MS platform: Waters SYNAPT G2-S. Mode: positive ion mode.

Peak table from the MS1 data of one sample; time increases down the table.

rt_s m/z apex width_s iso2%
268 281.046 7.6e2 3 -
268 280.091 6.5e2 1 -
268 571.592 4.2e2 4 -
269 269.096 6.0e2 15 -
269 538.157 4.5e2 8 -
269 1057.263 4.8e2 6 -
269 333.045 4.0e2 1 -
269 460.474 4.7e2 2 -
271 910.246 6.9e2 11 -
276 836.220 6.7e2 4 -
276 488.502 4.5e2 5 -
276 752.224 8.0e2 6 -
276 1129.296 8.0e2 9 -
276 388.391 4.9e2 2 -
276 909.258 3.9e2 2 -
277 1056.259 5.3e2 2 -
277 402.402 7.2e2 6 -
277 240.228 6.8e2 17 -
279 613.172 5.5e2 1 -
279 910.238 5.4e2 5 -
279 460.472 5.0e2 3 -
279 570.587 6.8e2 4 -
279 516.530 5.6e2 1 -
279 1058.275 4.3e2 8 -
279 836.225 5.5e2 1 -
280 516.535 8.1e2 11 -
281 269.095 4.5e2 5 -
281 117.953 4.5e2 3 -
281 687.178 4.1e2 6 -
282 335.335 5.5e2 11 -
283 1130.302 7.5e2 6 -
283 516.232 4.8e2 1 -
283 688.182 4.3e2 2 -
284 910.240 4.0e2 8 -
286 1129.303 7.0e2 11 -
286 947.268 5.9e2 4 65
287 761.197 5.0e2 3 -
289 752.232 4.6e2 2 -
289 710.194 4.3e2 3 -
289 335.336 7.7e2 11 -
289 835.232 7.5e2 1 -
289 762.209 5.5e2 7 -
289 910.242 4.8e2 7 -
290 348.325 5.9e2 2 -
290 281.046 5.1e2 2 -
291 516.532 6.7e2 10 -
291 1131.299 6.4e2 3 -
291 570.589 4.7e2 8 -
291 551.621 4.2e2 7 -
292 269.095 5.0e2 6 -
293 536.149 4.7e2 4 -
294 1055.268 5.9e2 5 -
295 376.351 5.9e2 5 -
295 1130.306 5.2e2 2 -
295 687.188 6.8e2 2 -
295 984.256 4.1e2 9 -
295 983.247 4.0e2 2 -
296 516.529 4.0e2 3 -
297 537.155 4.7e2 10 -
297 230.244 7.3e2 13 -
297 280.093 5.3e2 4 -
298 1057.274 5.4e2 6 -
298 516.235 4.6e2 11 -
298 355.065 4.5e2 10 -
298 536.158 6.5e2 6 -
298 376.349 4.5e2 3 -
300 1129.292 6.8e2 15 -
301 570.587 4.5e2 8 -
302 612.174 5.2e2 7 -
302 874.248 4.2e2 5 -
304 761.213 8.1e2 4 -
306 335.336 7.1e2 4 -
306 346.305 5.1e2 4 -
306 1058.278 4.2e2 5 -
308 612.168 4.6e2 2 -
308 488.501 5.1e2 2 -
308 332.299 4.4e2 3 -
308 202.178 4.1e2 2 -
308 516.531 6.3e2 7 -
308 761.219 4.5e2 2 -
308 1057.279 6.4e2 11 -
308 1054.284 5.7e2 3 -
308 984.258 4.5e2 3 -
310 570.588 6.4e2 3 -
310 516.533 5.9e2 19 -
311 762.206 5.9e2 3 -
311 873.251 4.7e2 4 -
311 1055.266 4.6e2 4 -
311 611.168 4.7e2 5 -
315 984.252 4.2e2 4 -
316 906.250 7.3e2 3 -
318 687.190 7.6e2 18 -
318 332.353 7.8e2 16 -
318 686.198 7.3e2 2 -
318 612.169 3.9e2 7 -
318 983.250 6.1e2 1 -
318 835.215 5.7e2 3 -
318 460.469 4.7e2 2 -
318 402.403 5.2e2 6 -
320 388.387 6.0e2 6 -
